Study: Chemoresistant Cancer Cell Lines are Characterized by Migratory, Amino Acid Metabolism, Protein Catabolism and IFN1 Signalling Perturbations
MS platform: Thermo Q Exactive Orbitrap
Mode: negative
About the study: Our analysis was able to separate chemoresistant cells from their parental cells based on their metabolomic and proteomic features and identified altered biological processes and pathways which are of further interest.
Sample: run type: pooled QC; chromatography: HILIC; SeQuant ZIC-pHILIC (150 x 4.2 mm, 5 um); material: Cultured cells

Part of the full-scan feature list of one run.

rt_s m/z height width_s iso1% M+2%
914 250.939 6.0e5 18 - -
914 522.758 6.0e5 13 - -
914 704.607 5.9e5 16 - -
914 546.724 5.9e5 12 - -
914 347.927 5.7e5 6 - -
914 96.988 4.4e5 11 - -
914 342.830 4.3e5 9 - -
914 544.725 4.0e5 4 - -
914 516.746 4.0e5 7 - -
915 424.767 2.7e6 18 - -
915 530.732 1.3e6 16 - -
915 626.684 1.2e6 16 - -
915 444.775 9.8e5 14 - -
915 387.816 9.1e5 12 - -
915 205.965 8.7e5 22 - -
915 369.789 8.5e5 20 - -
915 534.710 7.9e5 18 - -
915 228.957 7.8e5 16 - -
915 414.786 7.8e5 11 - -
915 429.808 6.1e5 9 - -
915 377.834 5.8e5 7 - -
915 488.769 5.7e5 13 - -
915 325.946 5.0e5 5 - -
915 606.780 4.7e5 9 - -
915 497.756 4.6e5 10 - -
915 226.913 4.4e5 20 - -
915 201.892 4.2e5 5 - -
915 252.947 4.1e5 14 - -
916 586.693 2.2e6 17 - -
916 450.813 1.9e6 14 - -
916 628.055 1.7e6 15 31 -
916 390.835 1.3e6 16 - -
916 446.773 1.3e6 15 - -
916 614.735 1.3e6 11 - -
916 632.701 1.2e6 15 - -
916 436.792 1.2e6 12 - -
916 546.824 1.1e6 13 - -
916 354.828 8.3e5 18 - -
916 378.834 7.8e5 5 - -
916 157.960 6.9e5 18 - -
916 388.815 6.8e5 13 - -
916 415.797 6.8e5 15 - -
916 662.741 6.6e5 10 - -
916 501.724 6.2e5 15 - -
916 578.739 6.0e5 5 - -
916 732.650 6.0e5 12 - -
916 438.788 5.8e5 9 - -
916 329.858 5.6e5 10 - -
916 720.700 5.5e5 5 - -
916 199.895 5.4e5 14 - -
916 664.737 5.4e5 9 - -
916 535.710 4.6e5 12 - -
916 252.845 4.5e5 16 - -
917 202.886 3.8e6 46 - -
917 516.783 2.8e6 15 - -
917 272.921 2.7e6 17 - -
917 574.743 2.0e6 15 - -
917 510.768 1.9e6 15 - -
917 518.782 1.8e6 13 - -
917 220.918 1.8e6 17 - -
917 498.818 1.6e6 15 - -
917 440.860 1.6e6 13 - -
917 564.789 1.6e6 14 - -
917 356.903 1.5e6 15 - -
917 392.793 1.4e6 16 - -
917 616.733 1.1e6 16 - -
917 499.756 1.0e6 13 - -
917 496.800 1.0e6 15 - -
917 503.733 1.0e6 18 - -
917 368.789 8.5e5 16 - -
917 604.782 8.5e5 10 - -
917 636.696 7.9e5 15 - -
917 443.765 7.3e5 11 - -
917 408.811 7.3e5 7 - -
917 500.816 7.1e5 15 - -
917 548.731 6.8e5 10 - -
917 557.714 6.6e5 12 - -
917 435.791 6.6e5 14 - -
917 740.662 6.5e5 13 - -
917 487.767 5.2e5 7 - -
917 604.728 4.7e5 14 - -
917 542.625 4.4e5 14 - -
917 738.663 4.2e5 10 - -
918 458.826 3.5e6 15 - -
918 462.763 3.4e6 17 - -
918 312.914 3.0e6 15 - -
918 526.737 2.8e6 16 32 -
918 506.830 2.4e6 11 - -
918 508.773 1.9e6 15 - -
918 268.924 1.6e6 15 - -
918 393.791 1.5e6 14 - -
918 474.753 1.4e6 7 - -
918 494.805 1.4e6 13 - -
918 556.777 1.4e6 13 - -
918 417.794 1.4e6 11 - -
918 423.770 1.3e6 16 - -
918 308.850 1.2e6 18 - -
918 612.795 1.2e6 14 - -
918 440.798 1.2e6 11 - -
918 302.533 1.2e6 13 - -
